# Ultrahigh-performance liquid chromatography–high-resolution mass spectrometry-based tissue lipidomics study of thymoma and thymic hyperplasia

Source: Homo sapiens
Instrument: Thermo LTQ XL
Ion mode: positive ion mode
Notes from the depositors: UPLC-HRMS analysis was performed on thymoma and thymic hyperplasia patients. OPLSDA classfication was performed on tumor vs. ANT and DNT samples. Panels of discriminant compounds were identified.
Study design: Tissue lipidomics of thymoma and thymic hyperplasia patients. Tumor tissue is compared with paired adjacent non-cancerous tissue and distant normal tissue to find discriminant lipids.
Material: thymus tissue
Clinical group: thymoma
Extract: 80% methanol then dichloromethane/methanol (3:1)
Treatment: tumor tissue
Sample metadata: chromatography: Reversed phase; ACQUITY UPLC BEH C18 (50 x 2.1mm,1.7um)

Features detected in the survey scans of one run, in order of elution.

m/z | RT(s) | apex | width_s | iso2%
784.454 | 439 | 1.2e4 | 10 | -
682.560 | 439 | 1.1e4 | 8 | -
784.538 | 440 | 4.1e4 | 10 | -
196.816 | 440 | 2.2e4 | 3 | -
784.818 | 440 | 9.5e3 | 7 | -
784.351 | 440 | 7.9e3 | 5 | -
784.483 | 441 | 1.8e4 | 9 | -
793.608 | 441 | 1.3e4 | 7 | -
526.291 | 441 | 1.2e4 | 16 | -
705.646 | 441 | 1.0e4 | 16 | -
522.595 | 442 | 1.0e4 | 14 | -
855.575 | 443 | 4.7e4 | 13 | -
882.603 | 443 | 1.0e4 | 18 | -
706.562 | 443 | 8.8e3 | 14 | -
705.620 | 445 | 2.9e4 | 11 | -
706.544 | 445 | 8.2e3 | 12 | -
708.598 | 446 | 3.3e4 | 14 | -
198.690 | 446 | 1.1e4 | 11 | -
769.544 | 446 | 9.1e3 | 12 | -
705.560 | 447 | 3.0e4 | 13 | -
632.523 | 447 | 1.1e4 | 16 | -
392.286 | 447 | 1.0e4 | 86 | -
905.555 | 447 | 8.9e3 | 10 | -
612.590 | 448 | 1.4e4 | 10 | -
745.629 | 448 | 1.2e4 | 18 | -
581.570 | 448 | 8.4e3 | 15 | -
705.530 | 448 | 8.4e3 | 8 | -
744.552 | 449 | 2.9e4 | 8 | -
770.567 | 449 | 1.1e4 | 10 | -
625.486 | 449 | 8.9e3 | 8 | -
932.619 | 450 | 8.2e4 | 12 | 15
887.561 | 450 | 2.3e4 | 17 | -
627.532 | 450 | 1.9e4 | 10 | -
909.542 | 450 | 1.2e4 | 12 | -
810.575 | 450 | 9.6e3 | 7 | -
905.637 | 450 | 9.0e3 | 13 | -
100.623 | 451 | 1.0e5 | 11 | -
824.613 | 451 | 2.8e4 | 11 | 15
100.734 | 451 | 1.8e4 | 8 | -
536.513 | 451 | 9.0e3 | 16 | -
930.603 | 452 | 5.2e4 | 12 | -
808.615 | 452 | 9.6e3 | 26 | -
690.542 | 452 | 8.6e3 | 10 | -
745.556 | 452 | 8.5e3 | 13 | -
860.614 | 453 | 4.9e4 | 10 | 16
569.559 | 453 | 2.0e4 | 9 | -
758.539 | 453 | 1.8e4 | 7 | -
904.644 | 453 | 1.5e4 | 8 | -
957.525 | 453 | 1.4e4 | 12 | -
130.086 | 453 | 1.0e4 | 24 | -
808.552 | 453 | 8.9e3 | 21 | -
196.808 | 454 | 1.6e4 | 8 | -
813.619 | 454 | 8.6e3 | 9 | -
784.538 | 457 | 5.6e4 | 14 | -
784.482 | 457 | 1.9e4 | 17 | -
116.070 | 457 | 1.5e4 | 21 | -
844.617 | 457 | 9.5e3 | 9 | -
784.638 | 457 | 4.2e4 | 13 | -
784.692 | 457 | 1.5e4 | 14 | -
794.746 | 457 | 7.8e3 | 14 | -
784.526 | 458 | 3.1e4 | 14 | 21
784.658 | 458 | 3.0e4 | 17 | -
785.653 | 458 | 1.4e4 | 15 | -
784.720 | 458 | 1.4e4 | 5 | -
784.765 | 458 | 1.1e4 | 7 | -
784.416 | 458 | 1.1e4 | 12 | -
751.536 | 458 | 8.3e3 | 13 | -
495.567 | 459 | 9.3e3 | 11 | -
785.739 | 459 | 8.2e3 | 8 | -
810.573 | 460 | 1.4e4 | 8 | -
900.550 | 460 | 1.1e4 | 12 | -
196.399 | 460 | 9.8e3 | 17 | -
785.684 | 460 | 9.6e3 | 19 | -
774.543 | 461 | 6.1e4 | 14 | -
792.550 | 461 | 4.2e4 | 24 | 11
788.593 | 461 | 2.2e4 | 15 | -
196.809 | 461 | 2.0e4 | 6 | -
785.540 | 461 | 1.5e4 | 6 | -
794.753 | 461 | 8.6e3 | 6 | -
762.527 | 462 | 5.8e4 | 24 | -
784.666 | 462 | 2.4e4 | 14 | -
784.701 | 462 | 1.4e4 | 18 | -
785.701 | 462 | 7.8e3 | 12 | -
494.564 | 463 | 3.1e4 | 10 | -
785.642 | 463 | 2.2e4 | 13 | -
785.534 | 463 | 2.1e4 | 16 | -
784.441 | 463 | 1.5e4 | 9 | -
784.426 | 463 | 1.2e4 | 10 | -
198.686 | 463 | 1.0e4 | 20 | -
794.587 | 463 | 8.8e3 | 8 | -
784.790 | 463 | 8.8e3 | 11 | -
784.385 | 463 | 8.2e3 | 14 | -
775.546 | 464 | 2.3e4 | 15 | -
784.470 | 464 | 1.5e4 | 18 | -
797.603 | 464 | 1.0e4 | 11 | -
785.666 | 464 | 8.6e3 | 10 | -
810.642 | 465 | 1.5e4 | 4 | -
784.774 | 466 | 8.2e3 | 12 | -
749.615 | 466 | 7.9e3 | 14 | -
763.530 | 467 | 2.5e4 | 23 | -
778.537 | 467 | 2.5e4 | 12 | -
784.488 | 467 | 1.4e4 | 13 | -
731.604 | 467 | 1.1e4 | 21 | -
682.538 | 467 | 1.0e4 | 14 | -
857.598 | 467 | 8.2e3 | 17 | -
811.578 | 468 | 1.3e4 | 9 | -
784.649 | 469 | 1.3e4 | 8 | -
102.091 | 470 | 3.9e4 | 119 | -
749.576 | 470 | 1.2e4 | 16 | -
564.536 | 470 | 7.9e3 | 35 | -
198.691 | 471 | 1.3e4 | 27 | -
554.512 | 471 | 9.1e3 | 9 | -
810.532 | 471 | 8.1e3 | 10 | -
822.598 | 472 | 8.2e4 | 11 | 9
810.642 | 472 | 1.8e4 | 7 | -
784.537 | 472 | 1.7e4 | 4 | -
114.091 | 472 | 1.1e4 | 53 | -
710.570 | 472 | 1.0e4 | 8 | -
774.601 | 473 | 2.2e4 | 15 | 16
660.638 | 473 | 1.1e4 | 59 | -
908.618 | 473 | 8.7e3 | 16 | -
716.555 | 473 | 1.1e4 | 17 | -
196.809 | 474 | 1.5e4 | 11 | -
184.180 | 474 | 9.7e3 | 39 | -
743.604 | 475 | 1.3e4 | 17 | -
110.059 | 475 | 8.1e3 | 39 | -
111.091 | 476 | 3.8e4 | 37 | -
638.214 | 476 | 3.2e4 | 11 | 28
614.184 | 478 | 1.7e4 | 8 | -
614.175 | 479 | 2.0e4 | 13 | -
100.111 | 479 | 1.1e4 | 24 | -
807.634 | 479 | 8.2e3 | 14 | -
886.628 | 480 | 3.8e4 | 14 | 17
116.106 | 480 | 1.1e4 | 29 | -
589.548 | 481 | 1.7e4 | 33 | -
794.631 | 482 | 2.4e4 | 11 | -
742.573 | 483 | 7.5e4 | 13 | -
794.576 | 483 | 2.0e4 | 15 | -
794.654 | 483 | 8.5e3 | 16 | -
768.681 | 483 | 8.0e3 | 13 | -
794.676 | 483 | 7.9e3 | 11 | -
816.585 | 483 | 7.7e3 | 11 | -
502.291 | 484 | 7.4e4 | 12 | 4
116.143 | 484 | 2.1e4 | 43 | -
839.622 | 484 | 8.0e3 | 10 | -
123.055 | 485 | 3.0e4 | 88 | -
139.122 | 485 | 1.5e4 | 30 | -
747.599 | 485 | 1.3e4 | 16 | -
768.542 | 485 | 1.2e4 | 10 | -
702.586 | 485 | 9.0e3 | 13 | -
633.602 | 486 | 5.0e4 | 31 | -
792.573 | 486 | 4.8e4 | 14 | 34
196.810 | 486 | 1.5e4 | 12 | -
125.107 | 486 | 1.2e4 | 29 | -
795.636 | 486 | 1.1e4 | 14 | -
795.580 | 486 | 9.9e3 | 14 | -
820.619 | 487 | 7.8e4 | 25 | -
429.404 | 487 | 3.3e4 | 33 | -
794.642 | 487 | 2.1e4 | 14 | -
436.340 | 487 | 1.9e4 | 34 | -
330.336 | 487 | 1.2e4 | 31 | -
115.122 | 488 | 4.5e4 | 41 | -
103.111 | 488 | 2.2e4 | 66 | -
794.538 | 488 | 7.8e3 | 9 | -
145.169 | 490 | 2.9e4 | 29 | -
384.346 | 490 | 1.8e4 | 64 | -
822.624 | 490 | 9.4e3 | 26 | -
588.545 | 491 | 3.8e4 | 37 | -
104.070 | 491 | 1.3e4 | 35 | -
358.367 | 491 | 1.1e4 | 35 | -
171.149 | 492 | 2.6e4 | 83 | -
744.543 | 493 | 1.8e4 | 14 | -
198.691 | 494 | 1.1e4 | 7 | -
834.521 | 495 | 1.2e4 | 13 | -
834.473 | 495 | 8.3e3 | 7 | -
860.613 | 496 | 5.8e4 | 10 | -
834.641 | 496 | 3.5e4 | 14 | 23
835.557 | 496 | 1.6e4 | 8 | -
724.559 | 496 | 9.4e3 | 16 | -
838.603 | 497 | 9.3e3 | 9 | -
799.602 | 498 | 3.2e4 | 24 | -
594.580 | 498 | 2.4e4 | 11 | -
208.653 | 498 | 1.1e4 | 15 | -
856.579 | 498 | 8.6e3 | 17 | -
792.553 | 499 | 6.2e4 | 16 | -
269.284 | 500 | 2.1e4 | 14 | -
834.661 | 500 | 1.6e4 | 12 | 49
724.550 | 500 | 1.1e4 | 9 | -
835.530 | 500 | 8.6e3 | 15 | -
311.330 | 500 | 4.7e4 | 13 | -
834.539 | 500 | 2.1e4 | 10 | -
680.434 | 500 | 1.4e4 | 5 | -
640.550 | 500 | 1.2e4 | 13 | -
810.542 | 500 | 9.9e3 | 9 | -
753.554 | 500 | 7.8e3 | 12 | -
708.480 | 501 | 3.3e4 | 11 | -
680.451 | 501 | 2.8e4 | 11 | -
664.439 | 501 | 1.3e4 | 8 | -
773.607 | 501 | 8.6e3 | 8 | -
836.574 | 501 | 8.4e3 | 11 | -
710.536 | 502 | 9.4e3 | 7 | -
708.604 | 502 | 7.9e3 | 19 | -
604.579 | 503 | 2.3e4 | 9 | -
607.367 | 503 | 2.2e4 | 6 | -
685.433 | 503 | 1.7e4 | 15 | -
198.694 | 503 | 1.2e4 | 12 | -
551.311 | 503 | 1.0e4 | 21 | -
780.588 | 503 | 9.9e3 | 18 | -
496.233 | 503 | 9.3e3 | 14 | -
495.216 | 503 | 7.8e3 | 7 | -
708.553 | 504 | 2.1e4 | 18 | -
273.493 | 504 | 1.5e4 | 12 | -
607.363 | 504 | 1.5e4 | 11 | -
721.504 | 504 | 1.4e4 | 9 | -
681.448 | 504 | 1.3e4 | 5 | -
810.533 | 504 | 9.1e3 | 15 | -
522.595 | 504 | 7.8e3 | 25 | -
681.511 | 505 | 1.9e4 | 11 | -
709.483 | 505 | 1.9e4 | 12 | -
777.569 | 505 | 1.4e4 | 15 | -
149.328 | 505 | 1.1e4 | 5 | -
214.089 | 505 | 9.3e3 | 45 | -
152.443 | 506 | 1.0e5 | 9 | -
754.536 | 506 | 7.8e4 | 11 | -
764.572 | 506 | 4.4e4 | 15 | -
838.620 | 506 | 3.5e4 | 16 | -
196.810 | 506 | 3.0e4 | 8 | -
776.556 | 506 | 2.7e4 | 22 | -
198.691 | 506 | 2.0e4 | 7 | -
930.604 | 506 | 1.8e4 | 8 | -
807.614 | 506 | 1.7e4 | 17 | -
495.233 | 506 | 1.5e4 | 9 | -
800.616 | 506 | 1.3e4 | 5 | -
608.372 | 506 | 1.2e4 | 11 | -
149.216 | 506 | 1.2e4 | 5 | -
429.176 | 506 | 1.1e4 | 10 | -
495.246 | 506 | 1.1e4 | 6 | -
834.663 | 506 | 1.1e4 | 4 | -
177.130 | 506 | 1.0e4 | 18 | -
170.122 | 506 | 9.3e3 | 12 | -
618.013 | 506 | 8.9e3 | 11 | -
965.641 | 506 | 8.4e3 | 10 | -
609.377 | 506 | 8.1e3 | 8 | -
152.554 | 507 | 1.8e4 | 6 | -
551.295 | 507 | 1.5e4 | 12 | -
773.536 | 507 | 1.4e4 | 22 | -
608.382 | 507 | 1.3e4 | 11 | -
780.551 | 507 | 1.2e4 | 13 | -
731.489 | 507 | 1.0e4 | 16 | -
680.547 | 507 | 7.9e3 | 13 | -
836.633 | 508 | 1.8e4 | 9 | -
806.602 | 508 | 9.5e3 | 14 | -
708.489 | 509 | 5.1e4 | 11 | -
658.539 | 509 | 2.0e4 | 12 | -
708.568 | 509 | 1.9e4 | 15 | -
607.375 | 509 | 1.8e4 | 18 | -
708.448 | 509 | 1.8e4 | 13 | -
775.551 | 509 | 1.3e4 | 14 | -
708.579 | 509 | 1.3e4 | 17 | -
708.481 | 510 | 2.9e4 | 10 | -
862.629 | 510 | 2.5e4 | 27 | -
680.451 | 510 | 2.2e4 | 7 | -
495.225 | 510 | 1.5e4 | 13 | -
552.300 | 510 | 8.1e3 | 15 | -
100.735 | 511 | 1.6e4 | 9 | -
732.552 | 511 | 1.4e4 | 12 | -
934.636 | 511 | 1.3e4 | 12 | -
752.534 | 511 | 1.1e4 | 7 | -
198.688 | 511 | 1.1e4 | 15 | -
909.612 | 511 | 9.1e3 | 12 | -
552.310 | 511 | 7.9e3 | 19 | -
719.604 | 512 | 4.3e4 | 12 | -
686.569 | 512 | 8.4e3 | 17 | -
582.507 | 512 | 8.4e3 | 12 | -
686.436 | 512 | 8.2e3 | 13 | -
174.160 | 513 | 6.2e4 | 37 | -
196.815 | 513 | 1.3e4 | 10 | -
113.107 | 514 | 9.9e4 | 52 | -
250.956 | 514 | 2.6e4 | 17 | -
720.607 | 514 | 1.8e4 | 14 | -
104.106 | 514 | 1.5e4 | 21 | -
709.553 | 514 | 1.1e4 | 20 | -
141.138 | 514 | 1.1e4 | 57 | -
132.101 | 515 | 6.3e4 | 19 | -
311.013 | 515 | 5.4e4 | 65 | -
636.577 | 515 | 3.7e4 | 15 | -
436.341 | 515 | 1.5e4 | 11 | -
117.138 | 515 | 1.1e4 | 14 | -
495.236 | 515 | 1.0e4 | 7 | -
130.158 | 515 | 9.2e3 | 9 | -
274.274 | 516 | 1.8e4 | 19 | -
608.523 | 516 | 1.4e4 | 11 | -
196.809 | 516 | 1.1e4 | 3 | -
267.982 | 517 | 8.4e3 | 13 | -
104.070 | 518 | 1.2e4 | 22 | -
637.580 | 518 | 1.2e4 | 20 | -
840.573 | 518 | 8.1e3 | 11 | -
777.558 | 518 | 7.8e3 | 11 | -
734.539 | 519 | 6.6e4 | 3 | -
538.505 | 519 | 2.0e4 | 6 | -
1121.087 | 519 | 1.4e4 | 6 | 36
551.293 | 519 | 1.0e4 | 6 | -
1076.028 | 520 | 4.2e4 | 7 | 22
607.362 | 520 | 7.9e3 | 8 | -
752.557 | 521 | 4.9e4 | 14 | -
560.499 | 521 | 9.7e3 | 9 | -
851.539 | 521 | 9.6e3 | 14 | -
822.540 | 521 | 8.2e3 | 12 | -
838.557 | 522 | 9.7e4 | 16 | 10
726.544 | 522 | 4.5e4 | 10 | -
863.632 | 522 | 1.5e4 | 22 | -
495.230 | 522 | 1.1e4 | 9 | -
750.598 | 523 | 1.2e4 | 10 | -
735.608 | 524 | 6.7e4 | 17 | -
756.549 | 524 | 4.0e4 | 11 | -
736.598 | 524 | 2.5e4 | 12 | -
850.535 | 524 | 1.8e4 | 14 | -
734.926 | 524 | 1.1e4 | 11 | -
735.033 | 524 | 8.2e3 | 7 | -
734.681 | 525 | 3.0e4 | 9 | 29
734.878 | 525 | 1.9e4 | 10 | -
734.338 | 525 | 1.7e4 | 14 | -
734.311 | 525 | 1.4e4 | 12 | -
817.566 | 525 | 1.2e4 | 15 | -
735.358 | 525 | 1.2e4 | 5 | -
734.457 | 526 | 3.6e4 | 12 | -
735.433 | 526 | 1.7e4 | 13 | -
183.770 | 526 | 1.7e4 | 11 | -
700.527 | 526 | 1.6e4 | 15 | -
538.540 | 526 | 1.6e4 | 10 | -
734.995 | 526 | 1.1e4 | 14 | -
735.290 | 526 | 8.8e3 | 7 | -
772.521 | 526 | 8.4e3 | 13 | -
734.356 | 527 | 2.4e4 | 9 | -
734.371 | 527 | 2.3e4 | 11 | -
183.895 | 527 | 2.1e4 | 15 | -
198.692 | 527 | 2.0e4 | 16 | -
734.831 | 527 | 1.7e4 | 13 | -
734.296 | 527 | 1.5e4 | 9 | -
759.068 | 527 | 1.5e4 | 8 | -
735.405 | 527 | 1.5e4 | 13 | -
734.266 | 527 | 1.4e4 | 9 | -
163.128 | 527 | 1.3e4 | 9 | -
736.890 | 527 | 1.2e4 | 16 | -
163.239 | 527 | 1.2e4 | 8 | -
735.233 | 527 | 1.0e4 | 7 | -
1149.840 | 527 | 9.8e3 | 4 | -
183.645 | 527 | 4.6e4 | 17 | -
735.493 | 527 | 2.8e4 | 11 | -
737.593 | 527 | 2.5e4 | 9 | -
551.302 | 527 | 1.8e4 | 10 | -
734.256 | 527 | 1.5e4 | 9 | -
734.240 | 527 | 1.4e4 | 6 | -
734.944 | 527 | 1.3e4 | 9 | -
734.822 | 527 | 1.3e4 | 13 | -
735.021 | 527 | 1.2e4 | 7 | -
196.729 | 527 | 1.1e4 | 28 | -
762.533 | 527 | 1.0e4 | 19 | -
733.569 | 527 | 9.2e3 | 8 | -
734.815 | 528 | 1.7e4 | 13 | -
798.597 | 529 | 8.8e4 | 14 | 14
816.562 | 529 | 5.3e4 | 17 | -
166.019 | 529 | 3.8e4 | 8 | -
273.493 | 529 | 2.8e4 | 13 | -
734.861 | 529 | 2.1e4 | 11 | -
734.387 | 529 | 2.0e4 | 9 | -
734.287 | 529 | 1.7e4 | 10 | -
734.363 | 529 | 1.6e4 | 12 | -
186.983 | 529 | 1.2e4 | 14 | -
762.698 | 529 | 8.0e3 | 7 | -
734.651 | 530 | 4.5e4 | 15 | -
734.485 | 530 | 4.5e4 | 17 | -
186.854 | 530 | 2.5e4 | 15 | -
166.130 | 530 | 2.3e4 | 10 | -
734.855 | 530 | 1.7e4 | 14 | -
734.321 | 530 | 1.1e4 | 10 | -
760.469 | 531 | 4.5e4 | 16 | -
734.462 | 531 | 4.1e4 | 6 | -
734.439 | 531 | 3.1e4 | 13 | -
734.708 | 531 | 2.7e4 | 10 | -
818.566 | 531 | 1.7e4 | 12 | -
735.699 | 531 | 1.0e4 | 6 | -
734.424 | 532 | 2.3e4 | 12 | -
731.635 | 532 | 2.3e4 | 13 | -
731.641 | 532 | 2.2e4 | 15 | -
198.681 | 532 | 1.7e4 | 27 | -
760.307 | 532 | 1.6e4 | 17 | -
760.294 | 532 | 1.3e4 | 23 | -
761.046 | 532 | 1.3e4 | 17 | -
186.976 | 532 | 1.2e4 | 16 | -
761.214 | 532 | 1.0e4 | 8 | -
762.615 | 533 | 3.0e4 | 6 | -
429.174 | 533 | 1.7e4 | 6 | -
168.909 | 533 | 1.6e4 | 15 | -
763.573 | 533 | 1.5e4 | 12 | -
759.584 | 533 | 1.2e4 | 6 | -
761.232 | 533 | 1.2e4 | 7 | -
760.058 | 533 | 1.0e4 | 8 | -
761.533 | 534 | 5.3e4 | 21 | -
196.809 | 534 | 4.7e4 | 5 | -
